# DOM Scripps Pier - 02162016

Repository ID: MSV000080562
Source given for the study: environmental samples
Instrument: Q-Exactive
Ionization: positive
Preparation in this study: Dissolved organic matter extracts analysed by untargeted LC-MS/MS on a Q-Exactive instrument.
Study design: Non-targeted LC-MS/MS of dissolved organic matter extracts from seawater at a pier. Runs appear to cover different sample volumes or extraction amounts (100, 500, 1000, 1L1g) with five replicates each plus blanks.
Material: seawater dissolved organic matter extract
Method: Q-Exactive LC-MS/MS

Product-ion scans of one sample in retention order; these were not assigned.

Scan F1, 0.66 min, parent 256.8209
83.0493(62);97.0288(51);102.1279(47);109.0286(45);111.0441(72);
112.9998(45);125.0712(45);128.0708(41);195.1264(68);197.0912(51);
211.1080(70);225.1242(63);239.1026(94);239.1377(100)

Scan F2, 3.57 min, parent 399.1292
229.0865(12);257.0815(10);275.0915(12);289.1083(14);317.1027(15);
321.1013(13);335.1139(26);353.1271(12);363.1060(20);367.1075(24);
367.1511(14);381.1199(23);381.1654(12);399.1325(100)

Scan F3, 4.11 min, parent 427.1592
201.0906(38);215.1062(40);257.1161(41);285.1119(40);327.1228(39);
345.1340(57);363.1036(43);363.1487(49);373.1276(45);377.1335(39);
391.1432(67);395.1462(58);409.1599(54);427.1566(100)

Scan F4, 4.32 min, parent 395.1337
285.1126(29);303.1252(27);313.1075(34);313.1432(26);331.1189(44);
331.1553(26);349.1309(37);359.1135(28);359.1520(36);363.1169(43);
363.1561(51);377.1279(57);377.1665(41);395.1372(100)

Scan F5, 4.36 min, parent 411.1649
227.1066(52);269.1172(54);301.1074(54);311.1272(51);315.1187(52);
329.1391(73);347.1151(77);347.1516(65);375.1007(52);375.1476(71);
379.1044(57);379.1521(99);393.1190(60);393.1642(100)

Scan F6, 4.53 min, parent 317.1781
81.0701(9);93.0700(9);95.0493(5);95.0857(10);107.0857(8);
109.0651(5);121.0648(6);121.1014(5);123.1168(7);163.0758(5);
173.1328(6);181.0860(6);229.0883(5);317.1797(100)

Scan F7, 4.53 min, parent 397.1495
231.1007(29);255.1018(31);273.1123(45);287.1283(40);301.1070(37);
315.1225(53);319.1197(38);333.1341(69);337.1344(33);351.1472(36);
361.1292(64);365.1332(64);379.1401(70);397.1539(100)

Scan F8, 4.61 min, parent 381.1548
201.0911(39);215.1061(39);229.1215(40);257.1177(54);271.1331(49);
285.1125(37);299.1278(55);303.1246(47);317.1058(41);317.1397(70);
335.1508(46);345.1342(55);349.1396(100);363.1487(97)

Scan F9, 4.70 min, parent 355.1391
189.0913(55);203.1065(52);217.0858(44);231.1021(71);245.1171(66);
259.0965(48);273.1125(67);277.1080(59);291.1231(85);309.1344(49);
319.1176(79);323.1230(69);337.1304(100);355.1422(74)

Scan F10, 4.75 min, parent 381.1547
173.0961(29);229.1224(29);243.1003(29);257.1175(39);271.1332(43);
285.1128(30);299.1277(36);303.1245(37);317.1402(47);335.1498(41);
345.1343(57);349.1394(71);363.1484(64);381.1604(100)

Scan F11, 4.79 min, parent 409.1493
257.1170(31);285.1128(36);299.1280(39);327.1236(38);331.1205(33);
345.1348(45);349.1331(31);363.1457(43);373.1277(44);377.1305(57);
377.1794(28);391.1401(60);391.1825(28);409.1540(100)

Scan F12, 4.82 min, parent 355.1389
189.0910(46);203.1070(57);217.0860(49);231.1016(60);245.1173(55);
259.0965(53);273.1122(57);277.1074(54);291.1232(81);309.1335(53);
319.1173(62);323.1208(58);337.1298(79);355.1419(100)

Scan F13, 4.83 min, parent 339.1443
117.0548(99);173.0963(44);201.0910(41);215.1069(62);229.1217(51);
257.1173(50);261.1137(47);272.0912(64);275.1004(50);275.1284(75);
293.1393(50);303.1228(65);307.1286(100);321.1353(89)

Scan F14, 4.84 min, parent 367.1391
215.1068(59);243.1011(53);257.1169(63);261.1109(50);285.1124(55);
289.1083(57);303.1241(88);321.1344(63);331.1176(61);331.1548(50);
335.1217(91);335.1607(65);349.1307(100);349.1687(53)

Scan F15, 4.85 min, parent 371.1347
189.0910(65);205.0862(72);233.0803(81);247.0958(90);261.1119(76);
275.0919(72);289.1076(63);289.1433(68);293.1027(100);307.1182(87);
321.0991(62);335.1144(63);335.1471(71);353.1187(87)

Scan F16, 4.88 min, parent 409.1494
243.1009(26);257.1167(28);285.1124(31);299.1277(33);327.1233(32);
331.1192(37);345.1349(46);359.1194(29);363.1461(46);373.1240(35);
377.1321(57);377.1794(28);391.1376(64);409.1534(100)

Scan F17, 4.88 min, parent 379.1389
227.1068(23);241.1223(28);269.1174(26);273.1132(24);287.1299(27);
315.1237(40);315.1596(30);333.1344(36);343.1180(25);347.1219(34);
347.1604(41);361.1310(45);361.1696(35);379.1424(100)

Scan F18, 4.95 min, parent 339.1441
111.0806(54);173.0962(31);187.1120(34);215.1070(44);229.1220(37);
257.1175(32);261.1138(36);275.1282(62);293.1387(37);303.1223(51);
303.1589(39);307.1276(57);321.1363(70);339.1489(100)

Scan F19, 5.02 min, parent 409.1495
257.1166(34);285.1125(34);299.1280(34);327.1228(31);331.1203(34);
345.1342(47);359.1193(29);363.1431(35);373.1229(32);373.1709(30);
377.1318(50);391.1360(52);391.1802(33);409.1525(100)

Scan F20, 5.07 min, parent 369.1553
189.0910(56);217.0862(49);217.1225(52);231.1016(60);245.1171(69);
259.1329(56);273.1121(58);287.1275(83);291.1231(74);305.1382(87);
333.1326(100);337.1369(56);351.1451(94);369.1577(80)

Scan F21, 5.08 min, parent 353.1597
173.0963(41);215.1067(45);229.1224(45);247.0951(40);257.1172(46);
271.1329(51);275.1281(46);289.1093(49);289.1437(72);307.1545(44);
317.1388(67);321.1438(74);335.1128(45);335.1503(100)

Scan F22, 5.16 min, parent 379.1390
227.1068(26);269.1174(27);287.1295(26);297.1477(26);315.1237(33);
315.1592(33);319.1258(34);333.1344(33);343.1547(31);347.1223(47);
347.1609(39);361.1298(40);361.1675(40);379.1415(100)

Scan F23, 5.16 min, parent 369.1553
189.0911(53);203.1066(55);217.0865(54);217.1225(56);231.1012(66);
245.1175(77);259.1330(74);273.1121(77);287.1274(81);291.1228(80);
305.1381(94);333.1333(85);337.1406(72);351.1453(100)

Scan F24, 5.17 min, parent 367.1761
201.0912(58);215.1071(59);229.1222(57);243.1015(58);257.1170(61);
289.1083(60);303.1241(81);321.1338(71);331.1178(60);331.1547(64);
335.1206(67);335.1596(63);349.1296(100);349.1673(60)

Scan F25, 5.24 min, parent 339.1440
173.0962(44);187.1118(43);215.1069(51);229.1225(45);233.1165(44);
243.1013(42);257.1172(41);261.1114(52);275.1279(74);293.1381(54);
303.1219(47);307.1261(58);321.1342(84);339.1468(100)

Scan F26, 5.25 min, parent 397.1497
227.1075(44);245.1164(45);273.1123(61);287.1278(43);301.1073(49);
319.1189(52);333.1339(51);347.1170(43);351.1447(43);361.1278(55);
361.1661(49);365.1303(81);379.1365(74);397.1463(100)

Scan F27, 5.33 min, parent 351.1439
199.1116(27);227.1070(28);231.0999(23);241.1224(26);245.1165(28);
259.1333(31);273.1128(31);287.1283(43);305.1383(39);315.1227(27);
319.1269(40);333.1342(53);333.1707(30);351.1465(100)

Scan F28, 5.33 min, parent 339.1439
173.0964(49);187.1118(47);201.0909(47);215.1072(65);233.1167(55);
243.1019(46);257.1175(50);261.1127(66);275.1283(79);293.1386(62);
303.1223(63);307.1250(51);321.1349(95);339.1474(100)

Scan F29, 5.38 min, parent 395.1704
229.1221(46);257.1168(47);271.1327(48);285.1127(41);285.1483(51);
299.1271(41);313.1430(54);317.1386(44);331.1544(78);359.1498(68);
363.1125(44);363.1544(83);377.1615(91);395.1759(100)

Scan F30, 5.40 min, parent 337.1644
173.0963(50);231.1001(48);255.1379(50);259.1331(57);273.1136(52);
273.1485(73);277.1127(49);291.1228(57);291.1592(49);301.1431(71);
305.1105(55);305.1489(72);319.1187(60);319.1550(100)

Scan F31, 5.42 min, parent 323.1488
157.1015(28);171.1170(29);189.0908(26);199.1124(28);203.1061(34);
217.0863(30);217.1223(39);245.1171(38);259.1330(50);277.1435(42);
287.1277(39);291.1329(64);305.1388(63);323.1530(100)

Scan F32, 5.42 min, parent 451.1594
89.0598(35);109.0650(25);267.1354(22);299.1292(24);327.1232(24);
369.1708(34);373.1280(24);387.1429(27);419.1342(38);419.1936(27);
433.1419(38);433.2047(25);447.3478(29);451.1554(100)

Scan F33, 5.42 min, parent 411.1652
177.0049(59);245.1170(57);255.1023(50);269.1167(58);287.1282(63);
315.1227(69);329.1385(53);333.1346(69);347.1522(70);361.1310(50);
375.1426(63);379.1494(74);393.1568(79);411.1684(100)

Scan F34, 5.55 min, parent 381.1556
215.1072(39);229.1224(42);243.1011(41);257.1171(42);271.1329(45);
275.1281(36);299.1274(40);303.1229(49);317.1390(54);335.1491(43);
345.1332(55);349.1383(58);363.1453(74);381.1572(100)

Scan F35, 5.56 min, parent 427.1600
109.0649(68);243.1016(70);257.1172(72);271.0967(62);289.1071(61);
303.1230(95);317.1066(59);331.1174(94);349.1275(100);363.1497(66);
377.1222(65);395.1360(61);409.1469(65);427.1573(78)

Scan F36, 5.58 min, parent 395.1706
229.1225(38);243.1016(36);257.1170(41);271.1331(50);285.1486(44);
289.1440(36);299.1274(43);313.1433(52);317.1391(55);331.1542(67);
359.1497(56);363.1539(53);377.1621(94);395.1738(100)

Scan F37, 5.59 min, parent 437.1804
109.0649(47);199.1117(44);295.1328(49);313.1434(65);327.1227(47);
327.1538(48);341.1398(56);355.1548(53);359.1517(51);373.1699(69);
391.1811(44);401.1589(81);405.1649(71);419.1746(100)

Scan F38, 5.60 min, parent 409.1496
285.1485(34);299.1279(34);327.1228(31);327.1597(34);331.1187(40);
345.1350(35);345.1704(40);363.1447(34);373.1656(42);377.1306(37);
377.1702(39);391.1305(42);391.1818(49);409.1461(100)

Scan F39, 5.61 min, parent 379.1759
227.1069(33);229.1228(33);241.1224(37);255.1382(35);269.1174(33);
297.1481(40);315.1236(35);315.1591(52);333.1337(37);343.1546(55);
347.1199(41);361.1286(47);361.1663(80);379.1806(100)

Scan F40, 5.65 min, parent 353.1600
175.0755(41);201.0909(50);215.1071(51);229.1227(58);243.1380(44);
257.1165(45);271.1331(48);275.1280(53);289.1435(92);307.1539(50);
317.1385(69);321.1430(86);335.1498(92);353.1635(100)

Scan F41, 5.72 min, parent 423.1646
215.1077(29);257.1162(29);285.1122(41);299.1277(44);327.1228(42);
345.1346(38);359.1495(48);363.1456(30);373.1306(32);377.1593(41);
387.1394(34);391.1469(49);405.1529(63);423.1691(100)

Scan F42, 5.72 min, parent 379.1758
227.1069(28);241.1223(31);255.1380(31);297.1482(35);301.1074(31);
301.1439(35);315.1590(49);333.1701(32);343.1548(50);347.1192(31);
347.1594(35);361.1285(39);361.1667(63);379.1781(100)

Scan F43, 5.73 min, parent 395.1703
211.1125(36);229.1228(38);257.1167(44);271.1329(55);285.1485(50);
299.1274(47);313.1431(54);317.1392(58);331.1541(62);349.1656(41);
359.1497(65);363.1531(61);377.1615(100);395.1733(83)

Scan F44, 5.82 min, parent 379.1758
241.1225(33);255.1376(34);273.1129(32);283.1328(33);297.1487(34);
301.1436(34);315.1592(64);333.1703(38);343.1546(66);347.1188(39);
347.1589(36);361.1283(40);361.1664(70);379.1784(100)

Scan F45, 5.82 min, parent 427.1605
125.0598(60);201.0914(56);215.1065(57);243.1015(60);271.0970(63);
285.1123(64);289.1068(71);303.1225(64);331.1173(74);331.1541(58);
349.1285(74);377.1199(61);391.1840(54);427.1548(100)

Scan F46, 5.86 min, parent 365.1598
199.1120(31);227.1071(32);241.1225(44);245.1167(36);255.1391(33);
259.1339(37);283.1339(32);287.1290(45);301.1444(64);319.1555(44);
329.1394(41);333.1418(34);347.1512(79);365.1626(100)

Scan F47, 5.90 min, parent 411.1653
213.0916(61);227.1076(61);273.1120(68);287.1277(74);301.1070(64);
301.1433(59);315.1228(68);319.1219(60);333.1336(78);347.1493(63);
375.1422(64);379.1432(75);393.1536(71);411.1708(100)

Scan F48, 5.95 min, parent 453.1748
227.1068(24);255.1019(27);269.1176(31);297.1117(27);311.1277(24);
315.1226(24);329.1385(29);357.1339(30);375.1454(30);389.1644(25);
403.1385(25);421.1535(33);435.1643(23);453.1798(100)

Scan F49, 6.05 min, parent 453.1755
109.0651(66);213.0919(89);255.1029(65);269.1187(64);297.1117(65);
315.1225(67);329.1385(77);343.1188(66);357.1335(76);375.1425(73);
421.1533(100);435.1616(68);447.3471(68);453.1818(81)

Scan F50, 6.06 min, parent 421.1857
109.0649(37);135.0804(35);269.1201(35);269.1516(36);283.1328(36);
297.1479(41);311.1643(35);339.1595(40);343.1545(45);357.1740(46);
385.1649(58);389.1717(48);403.1807(68);421.1903(100)

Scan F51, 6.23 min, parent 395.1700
229.1224(30);243.1380(31);257.1166(35);271.1331(40);285.1482(28);
299.1275(34);313.1430(30);317.1386(41);331.1541(36);349.1651(29);
359.1493(41);363.1520(51);377.1613(58);395.1733(100)

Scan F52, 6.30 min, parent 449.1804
83.0493(57);109.0650(75);145.1013(57);157.1007(60);173.0960(59);
265.1250(56);269.1165(56);311.1281(59);325.1430(61);371.1492(85);
385.1648(80);403.1749(68);417.1599(81);431.1647(100)

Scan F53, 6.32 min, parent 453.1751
95.0492(32);161.0963(31);227.1071(30);255.1026(31);269.1171(37);
297.1114(38);315.1227(39);329.1387(33);343.1177(40);357.1327(47);
375.1430(40);421.1507(35);435.2033(34);453.1810(100)

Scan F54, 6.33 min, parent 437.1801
109.0649(16);253.1232(16);295.1321(15);299.1272(22);313.1430(15);
327.1595(16);341.1388(15);359.1497(24);373.1664(21);387.1449(19);
391.1774(15);405.1639(17);419.1685(27);437.1860(100)

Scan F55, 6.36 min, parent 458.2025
285.1116(64);303.1221(65);317.1387(66);331.1175(90);345.1332(60);
349.1284(56);363.1444(100);377.1601(64);381.1563(65);391.1390(87);
405.1492(57);409.1514(98);423.1642(86);458.2081(58)

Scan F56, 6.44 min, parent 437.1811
253.1226(64);271.1329(60);281.1169(52);295.1319(56);299.1271(61);
313.1432(65);327.1233(58);341.1384(73);359.1502(85);373.1671(61);
387.1440(59);391.1764(51);405.1583(61);419.1677(100)

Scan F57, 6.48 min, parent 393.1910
241.1224(52);255.1379(48);287.1281(58);297.1480(48);301.1432(52);
315.1223(71);329.1388(48);329.1752(51);347.1493(52);357.1700(55);
361.1319(58);375.1438(66);375.1824(72);393.1939(100)

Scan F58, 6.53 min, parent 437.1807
109.0649(64);271.1329(72);281.1173(66);299.1273(75);313.1430(78);
331.1543(64);341.1383(89);359.1493(100);373.1650(69);387.1432(72);
391.1790(64);401.1569(69);405.1618(82);419.1662(85)

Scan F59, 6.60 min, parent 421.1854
109.0650(30);114.0918(31);157.1011(29);255.1376(31);283.1328(30);
297.1485(42);315.1595(29);325.1436(31);343.1548(42);357.1701(36);
385.1612(30);389.1179(31);403.1773(51);421.1887(100)

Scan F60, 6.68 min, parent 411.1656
213.0918(62);227.1078(64);231.1017(57);255.1018(57);273.1122(73);
287.1278(60);301.1066(84);315.1221(56);319.1179(57);333.1333(92);
361.1248(56);379.1375(63);393.2731(61);411.1693(100)

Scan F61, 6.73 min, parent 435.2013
107.0856(23);109.0650(22);119.0857(23);269.1179(24);297.1486(26);
311.1635(29);325.1437(23);339.1595(22);357.1720(27);371.1872(29);
399.1796(26);403.1350(24);417.1982(41);435.2060(100)

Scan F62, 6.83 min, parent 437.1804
81.0702(54);109.0651(62);119.0856(58);229.1223(56);281.1173(57);
299.1272(77);313.1432(62);327.1229(63);341.1389(53);359.1497(100);
373.1651(55);387.1423(57);405.1579(61);419.1635(54)

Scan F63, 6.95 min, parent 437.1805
109.0650(25);239.1072(32);271.1327(26);299.1276(32);313.1066(28);
313.1437(30);327.1222(29);341.1391(27);359.1484(31);377.1597(27);
391.1761(27);405.1570(28);419.1625(27);437.1862(100)

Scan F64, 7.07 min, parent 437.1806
109.0649(28);145.1017(26);187.1116(26);211.1129(29);253.1228(32);
299.1274(43);341.1379(30);345.1342(28);359.1490(44);373.1654(26);
387.1404(27);405.1554(35);419.1608(32);437.1858(100)

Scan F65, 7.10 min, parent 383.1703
203.1064(59);217.0871(63);217.1221(64);227.1077(75);231.1018(63);
245.1172(93);259.1328(64);273.1118(83);287.1276(78);291.1225(59);
305.1376(100);333.1325(75);351.1431(60);383.1758(61)

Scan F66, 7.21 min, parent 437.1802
157.1014(66);239.1078(68);253.1241(75);255.1397(63);285.1124(82);
299.1272(86);313.1428(73);317.1389(63);327.1225(88);327.1595(67);
341.1385(85);345.1346(64);359.1492(100);419.2186(64)

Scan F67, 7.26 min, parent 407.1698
84.0811(25);143.1180(55);269.1172(26);283.1324(25);287.1279(30);
301.1433(28);315.1230(23);329.1383(39);347.1497(25);357.1326(22);
375.1434(32);389.1517(24);389.2027(25);407.1691(100)

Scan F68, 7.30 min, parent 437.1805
107.0857(27);227.1080(27);239.1082(27);253.1229(27);271.1329(27);
299.1273(33);327.1226(36);341.1400(30);341.1745(29);345.1333(30);
359.1495(34);387.1405(31);419.2155(29);437.1856(100)

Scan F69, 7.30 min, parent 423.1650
215.1071(27);243.1017(27);267.1377(22);285.1122(30);285.1482(25);
299.1636(22);313.1433(27);327.1595(30);331.1543(22);345.1338(26);
345.1702(22);391.1354(30);405.1965(30);423.1610(100)

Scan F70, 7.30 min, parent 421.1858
159.0803(62);215.1075(62);255.1384(63);269.1166(63);283.1324(79);
297.1478(72);301.1430(64);311.1275(66);315.1584(66);325.1429(71);
343.1540(100);371.1521(60);389.1610(66);403.1711(92)

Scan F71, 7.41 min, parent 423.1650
211.1113(24);215.1075(23);239.1082(22);285.1118(29);285.1482(24);
299.1272(25);299.1636(23);313.1064(23);313.1427(25);327.1591(31);
345.1346(28);345.1674(22);405.1953(26);423.1614(100)

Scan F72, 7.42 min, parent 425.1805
107.0855(60);185.0963(67);199.1121(58);213.0919(62);227.1070(80);
241.1228(64);273.1118(62);287.1279(99);301.1430(59);315.1224(100);
329.1379(59);333.1339(72);347.1488(94);393.1529(65)

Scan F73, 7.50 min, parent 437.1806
109.0649(25);123.0805(24);145.1014(24);281.1165(27);285.1120(24);
299.1273(30);313.1433(22);327.1226(28);341.1376(25);359.1478(34);
377.1602(26);401.2000(22);405.1520(32);437.1838(100)

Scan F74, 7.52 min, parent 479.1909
83.0493(22);107.0855(27);109.0650(28);119.0856(27);121.1014(26);
133.1013(23);135.0806(27);147.0805(22);149.0962(22);253.1223(22);
293.1497(22);401.1590(23);447.3510(23);479.1962(100)

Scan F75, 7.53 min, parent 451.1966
86.0966(59);95.0492(58);107.0857(71);119.0856(64);157.1017(62);
271.1333(64);299.1277(66);313.0774(62);313.1435(81);341.1418(60);
355.1547(73);373.1654(66);433.1831(62);433.2739(100)

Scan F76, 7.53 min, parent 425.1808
213.0916(71);227.1079(70);241.1228(68);255.1016(67);259.1327(66);
269.1170(72);273.1121(80);287.1273(96);301.1431(63);315.1224(88);
333.1336(69);347.1497(100);375.1425(66);393.1566(63)

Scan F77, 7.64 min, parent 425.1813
189.0910(27);227.1074(32);231.1016(27);245.1165(30);269.1172(42);
273.1118(38);287.1274(37);301.1426(28);315.1221(40);333.1329(31);
347.1496(40);375.1435(36);393.1527(32);425.1868(100)

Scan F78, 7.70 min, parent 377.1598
211.1122(20);239.1074(23);271.1328(23);299.1272(26);299.1636(28);
313.1433(21);313.1794(21);331.1530(22);331.1907(22);341.1752(21);
345.1333(26);359.1487(21);359.1859(36);377.1570(100)

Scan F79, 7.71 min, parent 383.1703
157.1017(56);203.1066(68);213.0915(59);217.1228(62);231.1021(67);
245.1172(100);273.1120(90);287.1280(58);291.1225(75);305.1379(82);
319.1179(58);333.1333(60);351.1443(70);383.1738(73)

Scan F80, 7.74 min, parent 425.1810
109.0647(43);213.0920(43);227.1067(58);241.1229(46);255.1015(50);
273.1122(59);287.1277(61);315.1222(54);329.1387(43);333.1341(56);
347.1497(57);375.1399(44);393.1534(48);425.1857(100)

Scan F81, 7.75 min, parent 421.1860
93.0700(68);135.0803(65);213.1281(58);263.1029(66);269.1189(60);
283.1322(78);297.1478(64);311.1263(64);325.1436(58);343.1539(100);
357.1695(66);361.1657(78);389.1607(71);403.1705(78)

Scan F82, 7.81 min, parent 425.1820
119.0860(39);227.1077(47);241.1232(40);245.1176(47);255.1018(37);
273.1119(42);287.1276(51);297.1120(37);315.1222(63);329.1388(44);
333.1333(39);347.1494(51);393.1534(47);425.1870(100)

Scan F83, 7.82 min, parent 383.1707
173.0961(56);185.0964(60);192.1385(86);203.1067(57);213.0918(64);
217.1221(64);227.1077(58);231.1017(68);245.1167(100);273.1120(79);
291.1226(70);305.1380(95);333.1326(62);351.1430(59)

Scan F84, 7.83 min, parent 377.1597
119.0856(19);239.1069(22);257.1171(20);271.1330(20);285.1122(24);
299.1274(25);299.1637(28);313.1793(29);317.1387(25);331.1904(20);
341.1745(22);359.1481(19);359.1855(44);377.1573(100)

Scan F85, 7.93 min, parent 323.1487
157.1014(23);185.0964(19);189.0912(21);203.1070(36);217.1225(28);
231.1018(30);245.1171(38);245.1540(18);263.1275(23);273.1125(19);
287.1641(19);291.1225(28);305.1742(32);323.1471(100)

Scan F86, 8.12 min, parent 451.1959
83.0493(65);107.0859(67);109.0651(63);119.0857(61);133.1015(59);
135.0808(56);149.0962(57);175.0159(64);313.1425(64);331.1260(100);
341.1380(65);359.1498(56);373.1653(70);395.1021(86)

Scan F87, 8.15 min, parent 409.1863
211.1120(67);229.1218(77);243.1377(63);257.1171(66);271.1328(78);
285.1118(71);285.1451(70);299.1271(100);313.1429(69);317.1385(89);
331.1539(96);349.1655(63);359.1487(70);377.1602(95)

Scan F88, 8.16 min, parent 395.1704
215.1070(39);229.1228(48);257.1177(44);271.0242(32);285.1124(45);
285.1487(35);299.1639(34);303.1226(38);317.1386(40);331.0455(36);
345.1679(33);363.1432(37);377.2000(37);395.1660(100)

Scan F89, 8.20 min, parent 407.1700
119.0855(21);213.0921(18);241.1230(21);255.1379(22);269.1180(23);
283.1315(18);315.1581(20);329.1372(19);329.1740(22);347.1485(21);
375.1373(20);375.1860(20);389.1997(27);407.1668(100)

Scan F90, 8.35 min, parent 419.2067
93.0699(31);107.0857(31);109.0652(32);119.0856(33);133.1016(33);
135.0802(30);149.0237(58);161.0965(31);253.1231(32);341.1750(41);
387.1383(33);387.1870(32);401.1967(34);419.2095(100)

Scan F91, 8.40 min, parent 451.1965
107.0858(96);119.0855(87);121.0649(86);123.0805(97);145.1013(98);
149.0960(84);157.1012(90);173.0961(86);267.1375(83);281.1159(82);
299.1268(100);313.1430(98);359.1482(87);419.1678(93)
